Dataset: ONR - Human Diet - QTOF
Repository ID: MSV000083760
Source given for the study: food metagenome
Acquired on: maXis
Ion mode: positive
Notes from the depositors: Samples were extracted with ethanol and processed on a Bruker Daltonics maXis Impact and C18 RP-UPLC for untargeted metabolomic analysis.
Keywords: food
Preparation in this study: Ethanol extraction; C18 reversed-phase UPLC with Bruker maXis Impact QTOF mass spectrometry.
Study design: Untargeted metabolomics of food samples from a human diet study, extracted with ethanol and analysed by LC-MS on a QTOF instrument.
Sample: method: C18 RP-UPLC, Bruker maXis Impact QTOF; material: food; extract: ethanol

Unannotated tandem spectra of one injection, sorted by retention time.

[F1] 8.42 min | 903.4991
152.0678 / 72; 188.0925 / 109; 220.0385 / 105; 286.0702 / 70; 286.9905 / 516; 287.9998 / 51; 305.0040 / 58; 326.0622 / 167; 599.5068 / 191; 601.5240 / 210; 602.5231 / 144; 603.5338 / 1000; 604.5392 / 365; 605.5393 / 69; 822.5593 / 89; 900.5523 / 58; 901.4837 / 96; 903.4976 / 448

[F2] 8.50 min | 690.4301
86.0977 / 28; 109.1005 / 23; 125.0001 / 31; 184.0735 / 1000; 185.0777 / 64; 239.2366 / 49; 306.2794 / 219; 307.2818 / 31; 313.2737 / 84; 314.2777 / 27; 329.1849 / 21; 354.2685 / 27; 359.2445 / 24; 385.2046 / 28; 403.2134 / 49; 404.2228 / 36; 459.2386 / 25; 622.0177 / 23

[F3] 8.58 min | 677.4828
184.0736 / 112; 200.9514 / 13; 576.5026 / 15; 577.5140 / 25; 578.5275 / 25; 677.4803 / 1000

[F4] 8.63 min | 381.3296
111.0372 / 133; 127.0336 / 51; 129.0484 / 157; 131.0267 / 63; 145.0428 / 120; 209.0813 / 31; 347.2855 / 65; 363.3223 / 186; 364.3190 / 38; 365.3109 / 37; 366.3012 / 27; 381.3308 / 1000

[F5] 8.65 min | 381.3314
111.0369 / 100; 123.0415 / 28; 129.0486 / 238; 130.0482 / 46; 131.0268 / 62; 145.0435 / 122; 325.1621 / 29; 347.2928 / 55; 363.3184 / 120; 364.3169 / 42; 365.3000 / 30; 379.1766 / 27; 381.3299 / 1000

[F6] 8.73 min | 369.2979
181.0507 / 44; 324.3264 / 48; 369.2979 / 1000

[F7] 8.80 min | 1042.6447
152.0723 / 62; 220.0378 / 267; 250.0499 / 98; 350.1451 / 70; 391.2657 / 64; 430.1107 / 68; 466.1302 / 92; 575.5061 / 1000; 576.5058 / 481; 577.5176 / 894; 578.5227 / 346; 579.5270 / 98; 794.5289 / 165; 795.5367 / 89; 796.5489 / 137; 824.5410 / 60; 1022.6323 / 54; 1042.6425 / 96

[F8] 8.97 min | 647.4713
184.0733 / 68; 329.1767 / 38; 421.2220 / 39; 645.4235 / 40; 647.4740 / 1000

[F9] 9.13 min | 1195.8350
86.0969 / 39; 146.9822 / 137; 184.0719 / 70; 502.3282 / 20; 575.5029 / 26; 599.5032 / 45; 600.5037 / 21; 621.4865 / 202; 622.4897 / 57; 745.4801 / 262; 746.4758 / 105; 747.4838 / 36; 782.5681 / 26; 804.5510 / 1000; 805.5572 / 421; 806.5580 / 117; 807.5612 / 33

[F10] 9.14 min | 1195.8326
86.0970 / 33; 146.9822 / 147; 184.0742 / 72; 502.3259 / 31; 599.5041 / 78; 600.5134 / 27; 621.4855 / 240; 622.4915 / 94; 623.4875 / 30; 745.4778 / 288; 746.4832 / 117; 747.4819 / 49; 782.5685 / 26; 804.5513 / 1000; 805.5549 / 521; 806.5566 / 154; 807.5646 / 33

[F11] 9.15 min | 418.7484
86.0968 / 347; 95.0846 / 132; 124.9998 / 469; 137.0000 / 120; 163.0152 / 708; 181.0236 / 122; 184.0744 / 388; 243.0735 / 103; 283.1109 / 116; 329.1203 / 106; 331.1342 / 249; 333.1537 / 609; 334.1693 / 469; 335.1669 / 1000; 336.1702 / 362; 351.1656 / 188; 353.1815 / 188; 416.4203 / 117

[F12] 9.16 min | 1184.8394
86.0975 / 33; 146.9825 / 162; 184.0735 / 1000; 185.0759 / 59; 502.3322 / 27; 599.5045 / 59; 621.4871 / 230; 622.4872 / 82; 745.4770 / 258; 746.4777 / 114; 778.5329 / 113; 779.5440 / 52; 782.5723 / 381; 783.5710 / 197; 784.5784 / 71; 804.5513 / 981; 805.5546 / 481; 806.5623 / 124

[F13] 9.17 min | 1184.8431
146.9809 / 141; 184.0738 / 963; 185.0771 / 81; 599.5073 / 36; 621.4873 / 135; 622.4891 / 80; 745.4778 / 231; 746.4814 / 104; 747.4777 / 38; 778.5325 / 83; 779.5398 / 50; 782.5700 / 323; 783.5745 / 182; 784.5817 / 29; 804.5505 / 1000; 805.5557 / 417; 806.5585 / 147; 807.5653 / 43

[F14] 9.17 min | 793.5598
86.0970 / 30; 124.9993 / 42; 146.9821 / 149; 184.0733 / 1000; 185.0779 / 56; 195.0025 / 69; 457.2292 / 26; 599.5001 / 64; 600.5134 / 21; 621.4835 / 120; 622.4950 / 56; 745.4771 / 96; 746.4762 / 50; 778.5399 / 31; 782.5717 / 82; 783.5705 / 40; 793.5642 / 21

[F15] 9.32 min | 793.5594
86.0968 / 30; 146.9821 / 137; 184.0734 / 1000; 185.0769 / 44; 457.2310 / 63; 502.3250 / 28; 599.5072 / 53; 621.4831 / 128; 622.4841 / 60; 745.4769 / 105; 746.4803 / 57; 754.5472 / 74; 755.5411 / 37; 778.5395 / 54; 782.5720 / 126; 783.5718 / 80; 790.5208 / 52; 791.5153 / 41

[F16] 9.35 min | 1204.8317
146.9819 / 103; 184.0736 / 54; 220.0367 / 27; 536.5021 / 39; 554.5145 / 37; 577.5170 / 162; 578.5227 / 64; 599.5077 / 32; 621.4861 / 116; 622.4873 / 55; 745.4781 / 228; 746.4814 / 97; 778.5321 / 23; 796.5472 / 24; 797.5491 / 24; 804.5517 / 1000; 805.5539 / 505; 806.5593 / 118

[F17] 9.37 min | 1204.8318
146.9817 / 78; 184.0736 / 102; 536.5023 / 69; 554.5143 / 141; 555.5180 / 54; 577.5189 / 340; 578.5256 / 88; 579.5245 / 37; 599.5033 / 51; 621.4861 / 186; 622.4958 / 73; 745.4785 / 254; 746.4831 / 102; 782.5625 / 42; 796.5515 / 85; 804.5503 / 1000; 805.5539 / 436; 806.5564 / 108

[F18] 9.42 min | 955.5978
146.9808 / 62; 184.0741 / 118; 601.5040 / 23; 621.4757 / 60; 699.3648 / 23; 700.3640 / 26; 745.4770 / 39; 746.4702 / 32; 804.5455 / 150; 805.5573 / 87; 952.7272 / 45; 953.5723 / 30; 953.6534 / 23; 953.7402 / 67; 955.5948 / 1000

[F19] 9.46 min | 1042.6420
146.9830 / 48; 184.0708 / 43; 220.0378 / 131; 286.0660 / 40; 536.4998 / 62; 554.5154 / 111; 575.5056 / 194; 576.5042 / 49; 577.5204 / 1000; 578.5257 / 377; 579.5311 / 90; 745.4782 / 73; 796.5503 / 93; 797.5529 / 51; 804.5510 / 249; 805.5552 / 100; 826.5613 / 46; 1042.6458 / 49

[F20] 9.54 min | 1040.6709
184.0749 / 60; 220.0371 / 94; 250.0510 / 76; 282.2800 / 50; 536.5042 / 1000; 537.5073 / 271; 538.5059 / 57; 554.5148 / 925; 555.5152 / 375; 556.5225 / 67; 575.5052 / 138; 577.5164 / 830; 578.5230 / 296; 579.5264 / 73; 745.4760 / 52; 796.5461 / 180; 804.5518 / 161; 805.5516 / 123

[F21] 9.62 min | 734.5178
120.9655 / 192; 164.0081 / 654; 184.0731 / 508; 262.2534 / 191; 272.2591 / 176; 280.2654 / 334; 298.2778 / 165; 304.2652 / 261; 306.2803 / 1000; 534.4876 / 195; 552.4995 / 792; 553.5012 / 363; 570.5088 / 338; 575.5001 / 396; 597.4838 / 360; 617.4575 / 151; 695.4636 / 313; 734.5215 / 865

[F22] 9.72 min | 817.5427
184.0740 / 150; 185.0750 / 9; 313.2706 / 13; 337.2717 / 14; 338.2759 / 9; 461.2100 / 13; 462.2098 / 11; 521.3080 / 61; 522.3159 / 16; 537.3050 / 92; 538.3058 / 30; 631.5836 / 8; 637.4835 / 26; 638.4837 / 12; 639.5014 / 9; 761.4735 / 20; 815.4788 / 20; 817.5440 / 1000

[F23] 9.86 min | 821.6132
181.0872 / 22; 184.0726 / 351; 185.0791 / 48; 220.0375 / 30; 393.2991 / 1000; 394.3031 / 312; 395.3063 / 25; 451.3043 / 592; 452.3053 / 167; 453.3012 / 44; 473.2863 / 23; 599.5021 / 28; 637.4790 / 39; 760.5003 / 35; 782.5713 / 35; 805.5396 / 20; 818.5466 / 68; 819.5622 / 62

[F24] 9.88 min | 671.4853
95.0841 / 6; 184.0739 / 44; 261.2230 / 6; 311.2914 / 11; 335.2200 / 136; 336.2222 / 29; 337.2744 / 26; 338.2801 / 11; 391.2459 / 53; 392.2489 / 16; 573.4871 / 9; 574.4888 / 7; 575.5013 / 16; 577.5217 / 8; 668.6200 / 6; 669.3203 / 8; 669.4666 / 18; 671.4856 / 1000

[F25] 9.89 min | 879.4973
184.0725 / 70; 188.0911 / 73; 220.0375 / 52; 283.0201 / 357; 284.0217 / 42; 286.9909 / 875; 287.9926 / 101; 304.0784 / 76; 305.0027 / 87; 461.2057 / 39; 575.5039 / 220; 576.5073 / 106; 577.5192 / 591; 578.5251 / 170; 579.5327 / 35; 599.5026 / 33; 600.4987 / 32; 879.4970 / 1000

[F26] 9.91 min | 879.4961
184.0754 / 42; 188.0898 / 36; 220.0385 / 53; 283.0192 / 346; 284.0231 / 38; 286.9910 / 919; 287.9945 / 82; 304.0785 / 45; 305.0015 / 124; 461.2035 / 48; 575.5059 / 223; 576.5093 / 113; 577.5193 / 517; 578.5230 / 209; 579.5243 / 49; 601.5190 / 41; 877.4596 / 33; 879.4965 / 1000

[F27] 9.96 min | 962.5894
365.1133 / 10; 681.3467 / 98; 682.3538 / 40; 683.3644 / 88; 684.3607 / 22; 799.5460 / 18; 800.5464 / 13; 962.5897 / 1000

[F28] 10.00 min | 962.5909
197.0750 / 33; 221.1137 / 33; 575.5059 / 36; 681.3448 / 82; 683.3594 / 74; 736.5350 / 60; 737.5287 / 42; 879.4883 / 91; 959.4268 / 34; 959.6630 / 41; 960.4290 / 74; 960.6070 / 38; 962.5911 / 1000

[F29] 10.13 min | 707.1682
184.0734 / 272; 223.0629 / 39; 224.0659 / 37; 285.0077 / 35; 293.2135 / 35; 299.0590 / 33; 301.0576 / 33; 342.0175 / 24; 343.0141 / 24; 355.0714 / 71; 356.0707 / 45; 357.0681 / 65; 358.0678 / 26; 361.0226 / 32; 431.0832 / 28; 563.5131 / 25; 705.5060 / 26; 707.1685 / 1000

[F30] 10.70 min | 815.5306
123.0402 / 66; 184.0716 / 158; 531.4066 / 46; 535.2889 / 324; 599.5049 / 60; 601.5253 / 45; 635.5089 / 45; 637.4296 / 60; 639.4875 / 46; 812.4694 / 49; 812.5319 / 62; 813.5187 / 55; 813.6350 / 50; 815.5280 / 1000

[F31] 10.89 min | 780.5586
86.0965 / 39; 146.9817 / 208; 173.0775 / 27; 184.0737 / 1000; 185.0766 / 37; 337.2733 / 108; 338.2772 / 32; 339.2845 / 23; 575.5042 / 68; 576.5075 / 26; 597.4849 / 135; 598.4872 / 75; 599.4996 / 30; 617.5103 / 30; 721.4777 / 104; 722.4814 / 58; 780.5500 / 196

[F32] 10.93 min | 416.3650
123.0795 / 36; 150.0677 / 240; 151.0755 / 1000; 152.0811 / 163; 164.0832 / 34; 177.0916 / 45; 191.1067 / 235; 192.1104 / 52; 205.1210 / 24; 416.3652 / 310

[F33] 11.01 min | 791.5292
101.0695 / 10; 184.0748 / 27; 195.0023 / 44; 359.2570 / 8; 491.2984 / 15; 507.2886 / 8; 511.2876 / 53; 512.2926 / 20; 535.2874 / 127; 536.2924 / 43; 537.3041 / 11; 615.4979 / 28; 616.5003 / 26; 617.5050 / 9; 788.5220 / 12; 789.4413 / 9; 789.5570 / 25; 791.5291 / 1000

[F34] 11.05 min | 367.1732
100.0782 / 317; 179.0716 / 571; 181.0853 / 769; 183.0643 / 389; 193.0854 / 300; 195.0999 / 267; 237.1087 / 1000; 293.1382 / 333; 295.1510 / 320; 307.1509 / 330; 365.1287 / 287; 365.1949 / 650; 367.1776 / 350

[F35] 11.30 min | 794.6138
146.9810 / 14; 147.1192 / 9; 184.0731 / 45; 195.0032 / 63; 197.0799 / 8; 237.1087 / 9; 421.2351 / 7; 437.2024 / 11; 461.2039 / 9; 599.5039 / 14; 621.4977 / 9; 623.4946 / 7; 791.4930 / 11; 794.6129 / 1000

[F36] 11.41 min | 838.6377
184.0729 / 98; 209.0817 / 53; 281.1393 / 55; 575.5034 / 92; 597.4844 / 51; 721.4672 / 84; 780.5470 / 148; 838.6360 / 1000

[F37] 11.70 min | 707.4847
87.9717 / 72; 223.0909 / 62; 237.1117 / 61; 295.1523 / 76; 325.1597 / 60; 421.2229 / 70; 611.4727 / 58; 639.4982 / 1000; 640.4980 / 354; 641.5005 / 119; 703.9557 / 66; 704.3727 / 94; 704.4644 / 67; 705.3433 / 81; 705.3849 / 66; 705.4465 / 90; 705.5007 / 96; 707.4858 / 107

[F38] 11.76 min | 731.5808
95.0449 / 32; 123.0407 / 51; 181.0813 / 40; 184.0727 / 105; 265.1777 / 107; 293.2109 / 204; 461.3594 / 58; 503.3749 / 31; 531.3965 / 204; 532.4152 / 82; 728.4702 / 31; 728.6229 / 37; 729.4003 / 30; 729.6166 / 33; 731.5803 / 1000

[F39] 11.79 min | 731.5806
181.0808 / 48; 184.0747 / 40; 265.1768 / 144; 293.2083 / 114; 294.2105 / 47; 313.2713 / 44; 439.3802 / 49; 503.3764 / 66; 504.3783 / 36; 509.4209 / 47; 531.4007 / 162; 532.3961 / 57; 687.4432 / 39; 728.6260 / 56; 729.4851 / 45; 729.5867 / 43; 729.6310 / 98; 731.5799 / 1000

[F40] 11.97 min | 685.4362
685.4361 / 1000

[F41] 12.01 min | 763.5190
101.0708 / 1000; 120.9652 / 66; 184.0735 / 564; 185.0751 / 153; 186.0778 / 88; 195.0022 / 117; 255.1185 / 74; 437.2051 / 220; 438.2103 / 62; 439.2172 / 61; 457.2315 / 218; 459.2465 / 176; 662.4371 / 57; 760.4851 / 553; 760.5930 / 86; 761.4156 / 59; 761.4918 / 426; 763.5213 / 100

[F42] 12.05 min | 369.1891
123.0410 / 553; 179.0678 / 610; 181.0832 / 614; 183.0645 / 618; 193.0839 / 345; 237.1152 / 1000; 255.1187 / 309; 295.1541 / 504; 309.1610 / 423; 311.1851 / 341; 367.2059 / 533; 369.1899 / 707

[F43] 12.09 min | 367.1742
123.0422 / 547; 179.0684 / 594; 179.1053 / 459; 181.0822 / 812; 191.0682 / 682; 193.0853 / 600; 197.1148 / 665; 235.1282 / 447; 305.1362 / 583; 324.3278 / 447; 365.1595 / 583; 365.1926 / 1000

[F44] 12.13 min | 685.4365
90.9769 / 27; 123.0441 / 42; 181.0845 / 23; 209.0787 / 20; 385.1790 / 20; 615.4973 / 1000; 616.5033 / 413; 617.4976 / 72; 618.5029 / 21; 682.3730 / 24; 683.3438 / 35; 683.4326 / 32; 685.4356 / 798

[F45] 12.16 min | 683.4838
123.0410 / 41; 181.0808 / 23; 181.1161 / 22; 221.1132 / 23; 237.1127 / 27; 295.1500 / 25; 323.1479 / 36; 379.1754 / 25; 615.4966 / 1000; 616.4999 / 394; 617.5002 / 70; 618.4969 / 35; 680.4595 / 23; 681.3149 / 35; 681.4095 / 29

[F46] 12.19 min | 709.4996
90.9775 / 60; 197.0786 / 34; 295.1540 / 26; 597.5032 / 21; 641.5129 / 1000; 642.5172 / 478; 643.5168 / 131; 644.5221 / 33; 707.1807 / 23; 707.3635 / 21; 707.4932 / 60

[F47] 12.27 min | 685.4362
90.9752 / 30; 123.0403 / 77; 195.1011 / 32; 221.1187 / 43; 237.1065 / 31; 253.1003 / 38; 254.1364 / 30; 255.1211 / 31; 303.2264 / 43; 323.1450 / 30; 341.1590 / 30; 367.2079 / 31; 615.4962 / 1000; 616.5005 / 384; 617.4988 / 74; 683.3665 / 34; 683.4367 / 119; 685.4363 / 976

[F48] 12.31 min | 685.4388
123.0437 / 30; 181.0820 / 87; 197.0760 / 78; 209.0783 / 37; 211.0953 / 32; 223.0970 / 35; 237.1074 / 44; 267.1213 / 44; 369.1819 / 31; 381.1899 / 50; 615.5021 / 163; 682.3883 / 34; 683.4252 / 46; 683.6191 / 30; 685.4359 / 1000

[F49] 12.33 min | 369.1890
107.0873 / 328; 121.0634 / 446; 123.0422 / 737; 179.0659 / 482; 179.1100 / 324; 181.0831 / 336; 183.0643 / 599; 209.0807 / 308; 237.1084 / 1000; 295.1543 / 466; 367.1765 / 648; 367.2130 / 551; 369.1897 / 364

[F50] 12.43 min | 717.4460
120.9666 / 272; 281.1381 / 91; 282.2776 / 107; 306.2806 / 576; 307.2868 / 171; 437.2001 / 91; 439.2277 / 110; 461.2023 / 122; 597.4860 / 412; 598.4926 / 257; 619.4074 / 84; 619.4695 / 1000; 620.4706 / 471; 621.4765 / 189; 623.5009 / 164; 714.4536 / 101; 715.5649 / 75; 717.4455 / 481

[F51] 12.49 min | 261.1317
259.1203 / 41; 261.1317 / 1000

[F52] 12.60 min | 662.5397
95.0847 / 104; 183.1742 / 314; 197.0793 / 102; 439.3789 / 1000; 440.3867 / 289; 461.3612 / 500; 462.3661 / 177; 495.2711 / 259; 551.3235 / 149; 607.3947 / 102; 662.5468 / 727

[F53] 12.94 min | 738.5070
120.9656 / 81; 142.9485 / 32; 181.0860 / 32; 313.2748 / 208; 353.2655 / 38; 426.2425 / 73; 433.2327 / 1000; 434.2366 / 209; 435.2434 / 45; 457.2362 / 71; 459.1930 / 96; 461.2047 / 130; 462.2010 / 37; 577.5202 / 31; 735.4062 / 30; 735.5020 / 31; 736.5150 / 43; 738.5047 / 153

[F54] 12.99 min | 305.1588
91.0547 / 54; 249.1122 / 75; 303.1438 / 187; 305.1563 / 1000

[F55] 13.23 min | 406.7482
86.0963 / 280; 124.9997 / 213; 163.0155 / 365; 166.0634 / 58; 181.0253 / 89; 184.0733 / 231; 185.0084 / 47; 192.9992 / 56; 237.0576 / 63; 256.0044 / 62; 331.1368 / 92; 333.1500 / 332; 334.1680 / 225; 335.1678 / 1000; 336.1695 / 245; 337.1707 / 67; 351.1614 / 124; 353.1803 / 119

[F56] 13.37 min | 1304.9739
681.9525 / 27; 683.9536 / 179; 684.9612 / 32; 685.9481 / 83; 701.9626 / 1000; 702.9603 / 130; 703.9589 / 421; 704.9648 / 53; 711.9567 / 225; 712.9537 / 22; 713.9590 / 77; 1304.9763 / 163

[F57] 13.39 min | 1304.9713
602.0305 / 20; 622.0281 / 44; 681.9512 / 48; 683.9540 / 193; 684.9640 / 35; 685.9534 / 113; 701.9603 / 1000; 702.9598 / 133; 703.9623 / 441; 704.9671 / 64; 711.9567 / 138; 712.9510 / 33; 713.9572 / 100; 1304.9692 / 192

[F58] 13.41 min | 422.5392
86.9760 / 96; 112.9932 / 238; 131.0022 / 1000; 149.0115 / 426; 156.8895 / 87; 167.0215 / 132; 174.8974 / 118; 190.8749 / 87; 206.9311 / 91; 214.9172 / 123; 230.8911 / 72; 248.9035 / 118; 266.9083 / 85; 331.9542 / 113; 393.9743 / 140; 415.9728 / 77

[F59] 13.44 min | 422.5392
82.9830 / 78; 98.9761 / 131; 112.9912 / 115; 131.0011 / 1000; 132.0041 / 54; 149.0125 / 323; 156.8880 / 50; 167.0226 / 100; 174.8982 / 65; 188.9168 / 95; 214.9163 / 70; 227.9562 / 45; 269.9361 / 54; 351.9592 / 47; 373.9638 / 60; 393.9736 / 65; 413.9818 / 77; 415.9677 / 47

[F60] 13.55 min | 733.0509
115.0384 / 101; 131.0015 / 137; 132.0046 / 46; 149.0125 / 69; 151.0083 / 41; 167.0180 / 35; 377.0149 / 185; 386.0261 / 23; 397.0333 / 24; 602.0229 / 71; 622.0291 / 479; 623.0322 / 83; 624.0317 / 23; 644.0125 / 1000; 645.0165 / 77

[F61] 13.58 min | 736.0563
112.9916 / 28; 115.0370 / 134; 131.0013 / 166; 149.0123 / 99; 377.0169 / 134; 540.0135 / 21; 602.0277 / 67; 622.0297 / 389; 623.0309 / 68; 644.0109 / 1000; 645.0203 / 109

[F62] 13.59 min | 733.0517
112.9918 / 36; 115.0358 / 111; 131.0012 / 245; 149.0106 / 131; 167.0224 / 70; 377.0141 / 119; 540.0034 / 30; 602.0179 / 47; 622.0303 / 476; 623.0349 / 108; 641.0137 / 38; 641.5031 / 28; 643.9385 / 27; 644.0087 / 1000; 645.0138 / 81

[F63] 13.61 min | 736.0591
115.0360 / 91; 131.0022 / 180; 149.0123 / 160; 167.0230 / 32; 377.0178 / 86; 602.0175 / 34; 622.0282 / 516; 623.0286 / 108; 644.0104 / 1000; 645.0138 / 195; 646.0095 / 36

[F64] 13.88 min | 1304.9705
683.9518 / 198; 684.9617 / 25; 685.9545 / 123; 701.9613 / 1000; 702.9645 / 137; 703.9600 / 441; 704.9553 / 68; 711.9556 / 157; 712.9624 / 45; 713.9526 / 100; 1304.9783 / 147

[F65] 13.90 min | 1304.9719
644.0072 / 40; 681.9543 / 22; 683.9536 / 195; 684.9568 / 38; 685.9545 / 82; 686.9573 / 26; 701.9608 / 1000; 702.9653 / 130; 703.9575 / 479; 704.9573 / 42; 711.9612 / 132; 712.9530 / 32; 713.9528 / 82; 1304.9724 / 164

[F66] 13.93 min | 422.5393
98.9757 / 86; 100.9903 / 91; 112.9916 / 125; 131.0015 / 1000; 149.0135 / 611; 167.0255 / 188; 415.9751 / 102

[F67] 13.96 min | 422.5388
98.9748 / 54; 112.9914 / 148; 119.0020 / 54; 131.0015 / 1000; 149.0120 / 330; 269.9330 / 71; 291.9293 / 71; 317.9990 / 53; 332.9413 / 53; 337.1833 / 57; 415.9857 / 56

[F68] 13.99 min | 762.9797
140.0686 / 1000; 141.0727 / 67; 540.0132 / 123; 602.0175 / 155; 622.0377 / 108; 675.9579 / 51; 677.9643 / 374; 678.9585 / 60; 695.9755 / 401; 696.9890 / 61; 697.9731 / 50; 721.9522 / 297; 722.9618 / 71; 739.9635 / 310; 740.9699 / 83
